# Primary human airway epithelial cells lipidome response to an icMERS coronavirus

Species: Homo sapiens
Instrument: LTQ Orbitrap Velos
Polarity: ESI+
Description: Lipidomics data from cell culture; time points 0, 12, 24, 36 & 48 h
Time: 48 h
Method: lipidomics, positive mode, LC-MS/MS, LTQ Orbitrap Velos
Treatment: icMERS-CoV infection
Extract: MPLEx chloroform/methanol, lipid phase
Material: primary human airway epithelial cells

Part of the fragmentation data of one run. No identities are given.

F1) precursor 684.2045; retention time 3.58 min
n	mz	norm. int.
1	149.045	43
2	167.056	18
3	221.084	32
4	223.063	5
5	225.043	39
6	239.095	25
7	281.052	11
8	285.010	37
9	299.062	20
10	324.987	5
11	341.018	42
12	342.997	4
13	344.975	5
14	355.070	29
15	359.029	100
16	400.985	11
17	418.995	8
18	429.088	5
19	475.005	3

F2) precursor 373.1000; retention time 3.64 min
n	mz	norm. int.
1	113.144	3
2	123.024	4
3	128.954	8
4	156.885	3
5	156.949	7
6	163.875	3
7	174.149	3
8	180.178	3
9	202.872	3
10	225.000	3
11	226.275	3
12	285.010	18
13	286.011	9
14	287.007	57
15	357.068	100
16	358.432	3

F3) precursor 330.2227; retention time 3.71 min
n	mz	norm. int.
1	116.059	13
2	140.130	7
3	146.127	7
4	168.145	7
5	173.160	7
6	185.087	8
7	189.141	5
8	195.096	5
9	209.074	27
10	210.117	33
11	211.194	12
12	212.064	4
13	213.168	4
14	227.157	5
15	242.171	6
16	257.252	10
17	263.098	64
18	269.336	4
19	270.130	7
20	272.284	5
21	284.330	6
22	286.202	4
23	292.095	8
24	298.222	10
25	300.864	5
26	312.187	100
27	313.198	59
28	321.376	22

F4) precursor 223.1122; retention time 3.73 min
n	mz	norm. int.
1	89.050	9
2	111.005	4
3	117.085	19
4	123.100	4
5	133.029	11
6	135.143	8
7	139.140	2
8	140.949	3
9	145.029	20
10	147.063	15
11	150.099	2
12	151.196	3
13	161.150	8
14	163.183	9
15	166.150	2
16	177.152	28
17	179.147	7
18	181.182	5
19	187.224	13
20	191.087	10
21	195.095	23
22	205.145	100
23	206.113	12
24	207.175	10

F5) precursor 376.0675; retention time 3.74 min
n	mz	norm. int.
1	110.851	4
2	129.118	5
3	142.834	5
4	164.214	6
5	225.756	6
6	235.066	5
7	248.970	6
8	249.061	9
9	254.990	5
10	311.687	5
11	319.905	6
12	323.019	100
13	344.671	6

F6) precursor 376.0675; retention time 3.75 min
n	mz	norm. int.
1	132.095	6
2	146.118	5
3	150.009	5
4	192.230	5
5	203.193	5
6	210.074	7
7	213.159	5
8	239.199	5
9	245.277	6
10	257.173	10
11	260.062	8
12	270.040	7
13	277.882	5
14	279.199	9
15	288.267	7
16	291.163	19
17	300.284	5
18	312.989	5
19	316.146	6
20	318.340	7
21	330.272	8
22	331.203	6
23	341.086	61
24	341.687	9
25	358.138	73
26	359.238	100
27	361.898	5
28	368.321	11

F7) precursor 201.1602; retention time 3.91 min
n	mz	norm. int.
1	74.073	100
2	102.014	20
3	111.133	4
4	123.158	15
5	138.081	79
6	138.992	3
7	145.107	5
8	155.134	3
9	156.104	53
10	159.988	7
11	165.106	2
12	168.199	29
13	171.068	10
14	173.185	14
15	183.079	22
16	184.172	14

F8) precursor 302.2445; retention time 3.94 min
n	mz	norm. int.
1	88.000	3
2	111.086	3
3	155.166	6
4	158.094	5
5	167.111	3
6	168.000	4
7	169.111	5
8	174.109	5
9	190.187	3
10	191.175	4
11	195.228	12
12	198.104	4
13	200.998	3
14	203.153	7
15	211.808	4
16	214.142	8
17	215.772	3
18	217.269	6
19	222.863	2
20	227.008	12
21	239.099	9
22	243.131	2
23	243.939	8
24	258.158	12
25	267.137	21
26	270.106	12
27	284.129	55
28	285.145	100

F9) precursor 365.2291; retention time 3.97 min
n	mz	norm. int.
1	91.106	18
2	100.106	15
3	100.112	56
4	101.116	37
5	112.043	18
6	185.042	52
7	203.053	100
8	240.164	19

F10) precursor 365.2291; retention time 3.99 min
n	mz	norm. int.
1	100.997	7
2	107.067	4
3	157.066	6
4	185.021	6
5	199.019	3
6	203.121	13
7	207.092	5
8	219.195	8
9	249.152	11
10	265.272	5
11	279.097	5
12	291.296	7
13	292.325	5
14	293.074	5
15	303.997	4
16	305.129	29
17	307.191	13
18	309.120	3
19	319.278	9
20	320.309	6
21	321.143	13
22	322.205	10
23	324.762	4
24	329.141	6
25	333.303	4
26	335.189	4
27	347.251	100
28	348.049	14

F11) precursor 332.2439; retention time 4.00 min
n	mz	norm. int.
1	99.102	2
2	100.130	100
3	131.155	2
4	133.023	4
5	169.220	3
6	187.046	3
7	200.148	6
8	233.102	3
9	235.146	6
10	243.131	3
11	247.083	3
12	248.244	2
13	256.315	2
14	257.280	12
15	268.201	3
16	269.134	3
17	276.183	2
18	279.245	17
19	285.177	2
20	288.769	2
21	290.285	10
22	297.186	11
23	300.176	8
24	301.333	6
25	302.146	2
26	310.201	3
27	315.225	22

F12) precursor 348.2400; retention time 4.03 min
n	mz	norm. int.
1	100.101	100
2	100.851	6
3	213.192	3
4	235.098	3
5	289.059	4
6	290.221	3
7	302.059	3
8	304.144	5
9	313.302	5
10	316.209	3
11	318.301	2
12	330.344	13
13	331.240	15

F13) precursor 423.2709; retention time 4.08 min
n	mz	norm. int.
1	92.930	33
2	100.112	100
3	156.138	77
4	178.184	39
5	255.076	37
6	300.727	37
7	305.803	32
8	315.805	38
9	340.059	35
10	386.436	43

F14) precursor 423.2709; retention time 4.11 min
n	mz	norm. int.
1	100.135	7
2	235.191	15
3	238.154	8
4	239.178	7
5	248.206	7
6	249.128	7
7	277.256	7
8	295.293	6
9	310.054	6
10	329.217	12
11	334.307	8
12	349.294	7
13	360.269	8
14	361.273	10
15	362.194	7
16	363.139	31
17	364.204	6
18	365.223	19
19	378.252	7
20	379.116	15
21	387.471	8
22	388.359	7
23	391.248	10
24	405.237	100
25	406.211	20
26	414.935	36
27	420.212	10
28	423.266	68

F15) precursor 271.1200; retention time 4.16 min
n	mz	norm. int.
1	95.064	4
2	101.059	5
3	111.073	4
4	113.021	22
5	122.965	19
6	124.969	15
7	136.969	23
8	138.113	8
9	139.042	19
10	140.039	8
11	155.071	4
12	156.181	4
13	170.992	19
14	181.045	12
15	182.118	4
16	183.120	10
17	197.081	100
18	210.997	9
19	213.121	4
20	215.124	6
21	225.070	12
22	229.055	4
23	235.192	4
24	239.138	4
25	243.186	4
26	253.137	65
27	254.142	15
28	271.120	5

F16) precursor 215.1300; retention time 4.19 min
n	mz	norm. int.
1	74.107	41
2	85.114	2
3	95.101	6
4	97.074	100
5	99.075	13
6	101.129	6
7	109.127	3
8	111.097	4
9	113.092	3
10	116.098	7
11	123.077	39
12	124.019	3
13	137.113	4
14	139.101	8
15	141.020	4
16	153.183	4
17	156.203	36
18	157.130	7
19	159.055	10
20	163.205	2
21	165.088	3
22	179.188	4
23	181.100	21
24	183.209	2
25	185.209	3
26	197.089	37
27	198.166	21

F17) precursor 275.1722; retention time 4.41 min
n	mz	norm. int.
1	140.148	6
2	169.188	2
3	170.214	3
4	187.166	4
5	201.223	3
6	203.193	4
7	214.182	2
8	215.251	5
9	216.229	2
10	217.190	7
11	229.203	10
12	231.235	3
13	234.058	2
14	240.197	14
15	243.164	5
16	257.193	47
17	258.215	100
18	258.894	3

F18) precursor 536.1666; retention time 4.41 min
n	mz	norm. int.
1	149.045	45
2	167.056	18
3	221.085	9
4	223.064	9
5	225.044	3
6	239.095	7
7	281.052	46
8	299.062	100
9	326.966	3
10	341.018	6
11	344.978	19
12	355.070	3
13	359.029	15
14	415.038	46
15	503.107	3

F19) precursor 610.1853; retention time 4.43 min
n	mz	norm. int.
1	91.058	2
2	149.045	41
3	167.056	18
4	221.085	45
5	225.043	8
6	239.095	36
7	266.999	8
8	268.979	4
9	281.052	23
10	285.010	96
11	299.062	53
12	339.040	2
13	344.977	16
14	355.071	100
15	359.030	4
16	400.986	23
17	415.037	8
18	418.996	22

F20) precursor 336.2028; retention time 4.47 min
n	mz	norm. int.
1	97.134	23
2	98.132	5
3	115.120	23
4	123.077	58
5	131.118	5
6	137.181	6
7	141.086	13
8	173.192	7
9	177.165	5
10	181.226	4
11	213.131	6
12	234.235	5
13	236.243	9
14	243.248	13
15	245.215	16
16	255.228	6
17	261.223	18
18	262.259	4
19	273.260	13
20	278.272	14
21	287.197	4
22	291.303	24
23	294.322	4
24	295.072	18
25	300.216	11
26	301.162	43
27	318.272	80
28	319.249	100

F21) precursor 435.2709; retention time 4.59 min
n	mz	norm. int.
1	187.102	5
2	247.109	5
3	285.219	6
4	287.196	7
5	303.212	11
6	321.074	25
7	322.280	8
8	323.036	73
9	324.323	7
10	325.020	29
11	343.241	5
12	345.134	14
13	346.041	5
14	347.284	9
15	359.328	6
16	361.243	18
17	375.154	24
18	377.388	14
19	384.820	7
20	387.257	7
21	389.160	6
22	391.037	16
23	403.248	15
24	405.349	11
25	417.314	100
26	418.325	39
27	426.994	11
28	429.334	10

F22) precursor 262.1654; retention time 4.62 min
n	mz	norm. int.
1	98.932	9
2	109.122	15
3	111.112	4
4	113.023	4
5	114.086	3
6	115.096	5
7	125.138	4
8	127.093	10
9	138.988	3
10	157.128	6
11	162.152	5
12	185.118	11
13	188.134	5
14	200.919	3
15	202.125	3
16	209.227	5
17	212.183	3
18	217.139	20
19	218.158	3
20	220.230	7
21	220.892	4
22	227.125	55
23	230.200	6
24	233.054	5
25	234.123	10
26	243.250	5
27	244.125	76
28	245.086	100

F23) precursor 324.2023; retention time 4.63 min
n	mz	norm. int.
1	105.034	100
2	106.897	69
3	290.768	64
4	297.365	65
5	306.165	67
6	306.208	76

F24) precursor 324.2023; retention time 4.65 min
n	mz	norm. int.
1	101.081	4
2	130.832	8
3	137.013	5
4	138.144	6
5	150.170	5
6	177.186	7
7	189.183	6
8	220.207	15
9	222.091	7
10	225.126	10
11	247.214	5
12	248.156	6
13	250.303	10
14	253.214	6
15	261.282	8
16	264.049	10
17	265.145	11
18	266.192	8
19	267.248	16
20	278.237	14
21	282.208	6
22	283.075	5
23	288.270	7
24	289.205	12
25	295.342	5
26	296.011	10
27	306.185	100
28	307.189	23

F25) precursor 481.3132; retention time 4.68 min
n	mz	norm. int.
1	157.152	3
2	369.255	10
3	387.277	11
4	405.171	10
5	421.213	3
6	423.366	5
7	463.291	9
8	464.505	13
9	472.921	100

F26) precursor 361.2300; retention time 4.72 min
n	mz	norm. int.
1	123.014	14
2	137.057	21
3	155.063	15
4	167.014	9
5	197.202	16
6	209.136	16
7	211.048	14
8	212.986	39
9	229.143	29
10	231.197	11
11	255.200	46
12	269.153	29
13	271.106	14
14	273.205	10
15	287.082	100
16	298.785	15
17	301.190	16
18	302.229	10
19	303.154	10
20	311.263	10
21	315.173	17
22	316.170	11
23	325.257	13
24	326.212	16
25	329.206	13
26	332.224	19
27	343.242	78
28	344.269	43

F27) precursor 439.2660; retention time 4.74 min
n	mz	norm. int.
1	125.035	9
2	189.016	7
3	193.082	16
4	210.768	7
5	223.131	7
6	243.032	8
7	249.292	8
8	253.226	9
9	281.124	12
10	307.212	13
11	309.258	7
12	321.272	15
13	323.190	11
14	325.104	25
15	327.080	7
16	339.219	9
17	351.253	16
18	363.240	22
19	365.256	20
20	379.264	38
21	381.329	59
22	383.148	13
23	395.213	17
24	402.267	7
25	403.173	21
26	407.177	10
27	421.196	100
28	421.999	10

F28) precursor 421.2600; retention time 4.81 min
n	mz	norm. int.
1	115.061	5
2	137.098	5
3	155.064	4
4	187.229	4
5	211.185	5
6	215.070	6
7	221.224	6
8	271.278	5
9	275.197	7
10	317.184	4
11	321.157	8
12	333.289	9
13	345.212	6
14	347.185	17
15	358.320	8
16	359.369	6
17	361.207	32
18	363.216	18
19	371.424	4
20	376.285	6
21	377.198	6
22	385.312	17
23	386.229	5
24	389.253	8
25	391.268	4
26	403.327	100
27	404.258	28
28	412.485	37

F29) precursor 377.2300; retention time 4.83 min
n	mz	norm. int.
1	123.099	6
2	151.137	7
3	168.827	6
4	183.145	5
5	193.087	7
6	197.008	6
7	201.174	5
8	211.139	9
9	213.195	8
10	229.195	9
11	265.177	7
12	271.124	8
13	272.202	6
14	274.330	5
15	289.162	9
16	302.222	5
17	303.209	14
18	313.189	6
19	317.163	6
20	319.168	12
21	329.144	6
22	331.300	5
23	334.249	6
24	341.265	17
25	342.092	8
26	349.394	5
27	359.200	100
28	360.224	11

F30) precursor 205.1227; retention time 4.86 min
n	mz	norm. int.
1	109.035	5
2	121.146	2
3	137.072	3
4	147.094	7
5	149.098	14
6	159.071	18
7	160.136	2
8	161.182	4
9	163.096	32
10	163.974	3
11	177.167	24
12	177.993	3
13	187.166	100
14	188.170	7
15	201.094	2

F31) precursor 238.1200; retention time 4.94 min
n	mz	norm. int.
1	98.097	18
2	156.139	99
3	180.079	31
4	238.121	100

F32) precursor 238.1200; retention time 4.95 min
n	mz	norm. int.
1	156.090	100
2	180.075	32
3	219.175	4
4	220.164	14
5	221.082	2

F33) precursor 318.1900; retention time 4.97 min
n	mz	norm. int.
1	98.989	10
2	101.117	5
3	102.121	15
4	103.124	10
5	109.120	7
6	111.077	9
7	113.127	11
8	115.112	4
9	123.143	10
10	127.058	5
11	137.126	5
12	157.001	31
13	165.028	4
14	168.114	5
15	179.124	8
16	185.146	5
17	209.104	5
18	213.225	4
19	227.160	6
20	241.062	7
21	242.306	6
22	243.213	13
23	251.188	4
24	255.229	21
25	273.142	8
26	283.237	21
27	300.187	38
28	301.180	100

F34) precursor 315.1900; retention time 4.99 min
n	mz	norm. int.
1	97.123	3
2	117.027	100
3	121.066	7
4	140.136	4
5	156.147	2
6	171.149	2
7	181.078	2
8	183.213	11
9	193.131	27
10	195.050	11
11	198.216	2
12	199.107	4
13	211.176	2
14	213.178	5
15	219.192	2
16	227.114	4
17	241.136	8
18	242.278	5
19	253.254	3
20	255.227	5
21	259.060	7
22	269.186	11
23	270.973	4
24	273.138	4
25	279.296	3
26	283.169	6
27	297.161	47
28	298.246	5

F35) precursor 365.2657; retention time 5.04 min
n	mz	norm. int.
1	113.079	5
2	119.062	5
3	123.117	4
4	184.986	4
5	192.039	4
6	207.145	4
7	211.087	3
8	227.044	4
9	235.192	5
10	265.199	3
11	267.230	6
12	277.326	7
13	287.269	6
14	289.197	8
15	291.028	8
16	302.206	3
17	305.178	18
18	307.226	19
19	319.307	5
20	320.182	3
21	321.233	6
22	329.260	11
23	330.200	10
24	333.184	6
25	337.329	3
26	345.268	3
27	347.162	100
28	348.204	17

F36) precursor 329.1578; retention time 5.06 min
n	mz	norm. int.
1	95.108	3
2	123.016	4
3	137.051	18
4	138.047	4
5	139.094	11
6	165.129	3
7	181.140	11
8	183.051	31
9	195.195	5
10	197.130	74
11	209.116	35
12	212.216	3
13	237.243	5
14	239.228	6
15	241.239	3
16	251.174	9
17	253.065	13
18	255.162	100
19	269.245	38
20	271.264	6
21	281.271	2
22	283.260	5
23	293.332	3
24	294.837	2
25	297.252	4
26	311.186	31
27	312.151	6

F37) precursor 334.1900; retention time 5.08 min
n	mz	norm. int.
1	97.096	23
2	99.089	14
3	101.112	34
4	113.027	23
5	114.997	27
6	123.118	9
7	125.014	13
8	131.105	9
9	141.104	8
10	148.998	6
11	157.053	13
12	167.125	7
13	168.997	38
14	171.179	15
15	181.129	7
16	204.175	13
17	215.187	6
18	270.984	18
19	274.215	6
20	277.270	7
21	281.046	6
22	289.153	23
23	293.125	6
24	298.107	12
25	299.241	30
26	316.251	100
27	317.160	98
28	318.103	9

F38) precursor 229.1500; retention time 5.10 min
n	mz	norm. int.
1	96.093	100
2	102.056	5
3	112.126	5
4	123.100	14
5	138.163	6
6	141.150	5
7	155.054	22
8	156.087	70
9	157.035	3
10	169.166	26
11	171.134	2
12	173.128	4
13	183.068	22
14	184.041	5
15	193.136	11
16	196.226	4
17	197.222	3
18	201.228	15
19	211.151	52
20	212.141	5

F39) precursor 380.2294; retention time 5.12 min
n	mz	norm. int.
1	169.117	5
2	193.153	6
3	207.211	5
4	209.165	8
5	223.076	6
6	233.218	7
7	253.142	6
8	263.238	6
9	265.166	6
10	267.110	5
11	275.234	11
12	279.267	5
13	281.210	10
14	293.104	14
15	303.258	6
16	307.198	12
17	309.210	7
18	319.156	5
19	321.184	48
20	323.177	18
21	335.290	6
22	337.062	6
23	339.256	5
24	345.262	16
25	346.125	15
26	349.177	12
27	363.209	100
28	364.249	15

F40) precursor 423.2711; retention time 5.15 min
n	mz	norm. int.
1	140.143	35
2	155.865	32
3	156.139	100
4	170.821	27
5	251.127	33
6	266.761	30
7	325.938	28
8	363.183	42

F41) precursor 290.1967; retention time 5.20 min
n	mz	norm. int.
1	113.025	3
2	126.999	4
3	169.054	6
4	185.159	5
5	187.142	3
6	204.152	2
7	216.194	3
8	227.188	16
9	245.220	3
10	255.155	7
11	272.232	15
12	273.103	100
13	273.936	2
14	290.196	5

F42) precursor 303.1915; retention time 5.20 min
n	mz	norm. int.
1	105.034	14
2	139.073	3
3	201.046	4
4	213.110	2
5	216.067	4
6	219.057	4
7	230.095	3
8	243.058	4
9	244.075	2
10	257.228	2
11	258.091	7
12	271.152	2
13	276.102	100

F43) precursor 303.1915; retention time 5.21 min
n	mz	norm. int.
1	137.183	6
2	138.100	16
3	156.133	9
4	177.135	8
5	185.060	13
6	205.126	6
7	209.155	6
8	211.127	8
9	213.131	14
10	226.071	7
11	229.192	9
12	231.121	10
13	233.204	9
14	239.145	7
15	240.179	13
16	243.079	17
17	245.243	10
18	247.284	7
19	257.257	26
20	258.288	16
21	267.192	12
22	268.125	13
23	269.216	8
24	270.144	6
25	271.121	22
26	275.158	16
27	285.178	100
28	286.189	53

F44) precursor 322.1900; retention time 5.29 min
n	mz	norm. int.
1	106.899	6
2	134.836	4
3	152.071	6
4	152.989	5
5	156.139	22
6	164.108	7
7	172.015	5
8	220.107	8
9	247.023	4
10	280.026	7
11	293.903	5
12	304.024	6
13	304.189	14
14	322.189	100

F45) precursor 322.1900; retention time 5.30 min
n	mz	norm. int.
1	101.080	6
2	132.091	4
3	149.007	4
4	150.132	3
5	156.185	4
6	190.122	7
7	192.006	4
8	196.099	6
9	199.171	4
10	205.192	5
11	220.014	8
12	259.193	4
13	262.321	10
14	263.155	8
15	264.166	26
16	265.093	9
17	272.705	5
18	276.178	10
19	277.089	9
20	277.965	4
21	279.085	11
22	280.163	10
23	286.081	5
24	287.261	17
25	290.167	5
26	292.230	4
27	304.189	100
28	305.169	39

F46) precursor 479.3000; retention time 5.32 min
n	mz	norm. int.
1	215.274	5
2	271.269	8
3	273.236	5
4	281.126	6
5	289.183	5
6	349.299	9
7	359.261	12
8	363.144	8
9	385.355	13
10	387.233	7
11	397.210	5
12	403.276	30
13	405.268	7
14	418.691	7
15	419.361	17
16	420.349	6
17	421.327	54
18	434.387	5
19	435.381	8
20	437.403	6
21	443.481	9
22	444.359	8
23	447.497	11
24	460.679	13
25	461.338	100
26	462.236	30
27	470.307	14
28	470.930	5

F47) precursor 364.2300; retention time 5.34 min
n	mz	norm. int.
1	97.104	20
2	99.047	21
3	100.120	8
4	113.042	25
5	115.102	11
6	123.027	15
7	139.125	14
8	157.115	12
9	163.065	9
10	169.129	11
11	220.160	9
12	234.167	11
13	247.124	16
14	248.200	12
15	251.133	9
16	290.260	20
17	301.177	21
18	304.251	22
19	305.150	16
20	306.113	13
21	307.201	11
22	319.258	17
23	323.138	9
24	328.655	12
25	329.281	20
26	332.251	10
27	346.212	100
28	347.158	67

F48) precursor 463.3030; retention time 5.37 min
n	mz	norm. int.
1	137.151	3
2	195.238	3
3	227.191	3
4	257.177	4
5	267.173	3
6	269.319	3
7	305.292	7
8	331.285	4
9	347.324	4
10	361.204	7
11	369.084	8
12	378.237	4
13	387.366	12
14	389.397	13
15	400.285	5
16	402.434	3
17	403.287	10
18	404.794	9
19	405.404	20
20	418.177	7
21	419.327	6
22	427.343	8
23	428.277	6
24	431.204	3
25	445.296	57
26	446.216	100
27	447.390	5
28	455.020	11

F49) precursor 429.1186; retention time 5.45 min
n	mz	norm. int.
1	208.967	3
2	223.187	3
3	237.192	3
4	255.187	3
5	281.203	3
6	295.282	2
7	297.080	5
8	313.105	2
9	319.011	19
10	341.056	52
11	355.198	6
12	369.090	3
13	371.252	3
14	382.289	2
15	385.113	100
16	386.253	4
17	411.267	13
18	412.272	5

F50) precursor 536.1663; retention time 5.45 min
n	mz	norm. int.
1	149.045	55
2	167.056	22
3	221.085	10
4	223.064	8
5	225.043	7
6	239.095	8
7	281.052	44
8	299.062	100
9	326.967	4
10	341.018	5
11	344.977	31
12	355.071	2
13	359.029	15
14	415.037	18

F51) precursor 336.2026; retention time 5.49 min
n	mz	norm. int.
1	99.059	12
2	101.068	13
3	113.021	5
4	115.126	15
5	123.054	20
6	124.932	6
7	136.110	9
8	153.029	5
9	168.137	5
10	178.201	6
11	185.136	5
12	202.190	5
13	216.204	5
14	220.183	5
15	248.001	6
16	253.165	5
17	262.250	16
18	266.204	5
19	273.288	17
20	276.272	9
21	278.159	11
22	285.282	7
23	292.190	8
24	295.103	6
25	300.245	8
26	301.225	19
27	318.241	100
28	319.252	54
